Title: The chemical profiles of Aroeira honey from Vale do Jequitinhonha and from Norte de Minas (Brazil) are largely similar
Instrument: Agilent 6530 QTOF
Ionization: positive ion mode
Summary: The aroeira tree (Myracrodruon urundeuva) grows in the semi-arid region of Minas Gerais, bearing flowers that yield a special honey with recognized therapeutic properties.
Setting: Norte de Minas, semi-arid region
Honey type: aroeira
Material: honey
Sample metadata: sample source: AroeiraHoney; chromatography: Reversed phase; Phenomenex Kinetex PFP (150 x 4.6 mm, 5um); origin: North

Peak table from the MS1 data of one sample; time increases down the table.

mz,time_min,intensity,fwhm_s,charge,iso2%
171.041,10.49,1.2e3,4,-,-
601.238,10.50,2.9e3,17,1,-
148.073,10.50,2.7e3,5,-,-
143.047,10.50,2.8e3,5,-,-
167.057,10.50,2.1e3,7,-,-
175.036,10.50,1.4e3,5,-,-
539.267,10.50,1.3e3,4,-,-
183.089,10.51,5.4e3,8,-,-
345.152,10.51,1.8e3,13,-,-
369.147,10.51,1.2e3,16,-,-
115.051,10.52,2.5e3,5,-,-
249.144,10.52,2.4e3,2,-,-
209.150,10.52,1.5e3,4,-,-
373.148,10.52,1.3e3,3,-,-
181.073,10.52,1.3e3,2,-,-
209.112,10.53,3.7e3,11,-,-
304.116,10.53,2.7e3,5,-,-
200.057,10.53,2.2e3,10,-,-
138.088,10.53,2.1e3,10,-,-
209.152,10.53,1.6e3,5,-,-
197.114,10.53,1.4e3,7,-,-
347.118,10.54,2.5e3,11,-,-
199.062,10.54,2.1e3,9,-,-
377.213,10.54,1.4e3,8,-,-
271.142,10.54,1.2e3,4,-,-
197.046,10.55,3.1e3,7,-,-
303.174,10.55,1.9e3,12,-,-
291.074,10.55,1.5e3,4,-,-
125.093,10.55,1.3e3,15,-,-
217.103,10.57,1.8e3,13,-,-
240.089,10.57,1.5e3,6,-,-
333.150,10.58,2.6e3,6,-,-
179.139,10.58,2.5e3,45,-,-
371.163,10.58,1.9e3,5,-,-
315.154,10.59,1.8e3,2,-,-
246.073,10.61,3.4e3,8,-,-
287.137,10.61,1.6e3,7,-,-
232.057,10.61,5.0e3,10,1,-
339.132,10.62,3.0e3,4,-,-
173.077,10.62,2.4e3,7,-,-
329.167,10.62,2.3e3,10,1,-
165.052,10.62,1.8e3,7,-,-
401.152,10.62,1.5e3,3,-,-
388.127,10.62,1.4e3,12,-,-
236.044,10.62,1.2e3,3,-,-
251.120,10.63,4.5e3,3,1,-
167.065,10.63,3.1e3,5,-,-
177.018,10.63,2.1e3,4,-,-
269.072,10.63,1.6e3,3,-,-
110.065,10.63,1.6e3,17,-,-
133.097,10.63,1.4e3,13,-,-
186.041,10.64,4.9e3,3,-,-
235.041,10.64,3.8e3,4,-,-
407.053,10.64,3.6e3,3,-,-
232.129,10.64,2.8e3,120,-,-
210.123,10.64,2.2e3,22,-,-
417.081,10.64,2.1e3,4,-,-
256.964,10.64,1.7e3,3,-,-
123.076,10.64,1.7e3,4,-,-
225.012,10.64,1.6e3,5,-,-
443.246,10.64,1.3e3,3,-,-
237.039,10.64,1.3e3,3,-,-
460.274,10.64,1.3e3,4,-,-
201.117,10.64,1.2e3,7,-,-
549.214,10.64,1.2e3,5,-,-
401.108,10.65,3.1e3,4,-,-
488.150,10.65,2.0e3,4,-,-
240.991,10.65,2.0e3,5,-,-
289.119,10.65,1.6e3,4,-,-
355.169,10.66,5.3e3,8,-,-
328.139,10.66,1.3e3,6,-,-
373.180,10.66,1.3e3,3,-,-
452.129,10.66,4.3e3,4,-,-
517.223,10.66,3.5e3,4,-,-
269.125,10.66,1.6e3,5,-,-
279.114,10.66,1.3e3,5,-,-
345.150,10.67,5.3e3,7,1,18
313.067,10.67,2.8e3,5,-,-
209.110,10.67,2.5e3,7,-,-
261.119,10.67,1.7e3,4,-,-
254.037,10.67,1.6e3,6,-,-
150.123,10.67,1.3e3,24,-,-
349.097,10.68,3.1e3,13,-,-
327.140,10.68,2.7e3,6,-,-
468.102,10.68,1.8e3,3,-,-
412.136,10.68,1.6e3,5,-,-
324.079,10.68,1.6e3,4,-,-
563.165,10.68,1.3e3,7,-,-
309.120,10.69,2.2e3,5,-,-
515.207,10.69,1.7e3,8,-,-
379.097,10.70,2.8e3,5,-,-
255.078,10.70,1.3e3,6,-,-
263.086,10.71,2.1e3,6,-,-
244.938,10.71,1.7e3,15,-,-
267.159,10.71,1.6e3,10,-,-
219.056,10.72,2.9e3,5,-,-
135.076,10.72,2.4e3,5,-,-
329.168,10.72,2.3e3,16,-,-
369.146,10.72,1.9e3,11,-,-
134.066,10.72,1.7e3,6,-,-
328.109,10.72,1.7e3,5,-,-
281.084,10.72,1.5e3,4,-,-
547.329,10.72,1.4e3,4,-,-
350.100,10.72,1.3e3,19,-,-
564.355,10.72,1.3e3,3,-,-
401.161,10.72,1.2e3,4,-,-
133.061,10.72,5.3e3,5,-,-
223.000,10.72,4.3e3,5,-,-
431.097,10.72,4.3e3,4,1,-
207.028,10.72,4.0e3,5,-,-
151.070,10.72,3.4e3,5,-,-
265.051,10.72,2.8e3,5,1,-
281.032,10.72,2.7e3,7,-,-
281.089,10.72,2.6e3,5,-,-
223.086,10.72,2.3e3,12,-,-
179.066,10.72,2.3e3,11,-,-
123.077,10.72,2.0e3,4,-,-
314.123,10.72,2.0e3,4,-,-
548.201,10.72,1.9e3,12,-,-
119.045,10.72,1.8e3,6,-,-
453.080,10.72,1.6e3,4,-,-
120.051,10.72,1.4e3,4,-,-
322.064,10.72,1.2e3,15,-,-
333.001,10.72,1.2e3,3,-,-
281.030,10.73,3.4e3,5,-,-
105.066,10.73,2.7e3,12,-,-
393.295,10.73,2.4e3,33,-,-
118.037,10.73,1.7e3,5,-,-
303.142,10.73,1.5e3,19,-,-
108.052,10.73,1.4e3,5,-,-
238.082,10.74,3.7e3,6,-,-
189.059,10.74,1.3e3,4,-,-
601.237,10.74,1.2e3,7,-,-
321.089,10.75,1.3e3,6,-,-
111.087,10.75,1.2e3,9,-,-
176.067,10.76,2.4e3,6,-,-
183.098,10.76,1.2e3,8,-,-
283.103,10.77,4.4e3,4,-,-
158.056,10.77,2.9e3,4,-,-
108.076,10.77,2.6e3,60,-,-
118.061,10.77,4.5e3,3,-,-
137.092,10.77,3.0e3,22,-,-
363.125,10.77,1.5e3,6,-,-
198.048,10.77,1.2e3,3,-,-
120.077,10.78,2.2e3,7,-,-
121.047,10.79,5.0e3,13,-,-
286.122,10.79,2.5e3,23,-,-
373.181,10.79,2.3e3,5,-,-
183.096,10.79,1.3e3,12,-,-
409.178,10.80,3.8e3,6,1,-
110.067,10.80,1.6e3,14,-,-
399.139,10.81,1.3e3,5,-,-
371.162,10.82,4.6e3,6,-,-
261.117,10.82,2.3e3,6,-,-
265.099,10.82,2.1e3,4,-,-
363.166,10.82,1.6e3,13,-,-
109.070,10.82,1.3e3,4,-,-
393.141,10.82,1.3e3,5,-,-
260.085,10.82,1.2e3,6,-,-
110.005,10.82,3.2e3,78,-,-
150.087,10.82,3.1e3,4,-,-
353.151,10.82,1.5e3,10,-,-
111.079,10.83,2.4e3,3,-,-
531.205,10.83,1.5e3,3,1,-
209.110,10.83,1.5e3,8,-,-
181.118,10.83,1.3e3,3,-,-
271.111,10.84,2.0e3,11,-,-
269.124,10.84,1.9e3,7,-,-
419.120,10.84,1.9e3,6,-,-
100.929,10.84,1.6e3,27,-,-
177.122,10.84,1.5e3,4,-,-
134.888,10.84,1.3e3,9,-,-
297.126,10.84,1.2e3,9,-,-
205.118,10.85,3.4e3,4,-,-
135.112,10.85,1.3e3,14,-,-
163.107,10.86,1.6e3,3,-,-
943.993,10.86,1.5e3,18,-,-
139.070,10.87,1.6e3,10,-,-
153.086,10.87,1.2e3,5,-,-
401.112,10.88,3.1e3,7,1,-
109.061,10.88,1.6e3,10,-,-
471.184,10.88,1.3e3,5,-,-
286.119,10.88,1.3e3,12,-,-
299.139,10.88,1.3e3,7,-,-
241.136,10.88,1.2e3,2,-,-
427.145,10.88,1.2e3,6,-,-
149.054,10.88,2.4e3,6,-,-
472.154,10.89,1.9e3,4,-,-
275.136,10.89,1.7e3,3,-,-
341.151,10.89,1.5e3,9,-,-
533.214,10.89,1.4e3,17,-,-
268.061,10.89,1.2e3,32,-,-
365.115,10.90,5.1e3,5,1,-
175.002,10.90,2.8e3,4,-,-
253.099,10.90,2.2e3,6,-,-
265.097,10.90,2.0e3,9,-,-
446.165,10.90,1.6e3,3,-,-
325.209,10.90,1.3e3,4,-,-
547.197,10.91,4.8e3,24,-,-
521.268,10.91,4.3e3,5,1,-
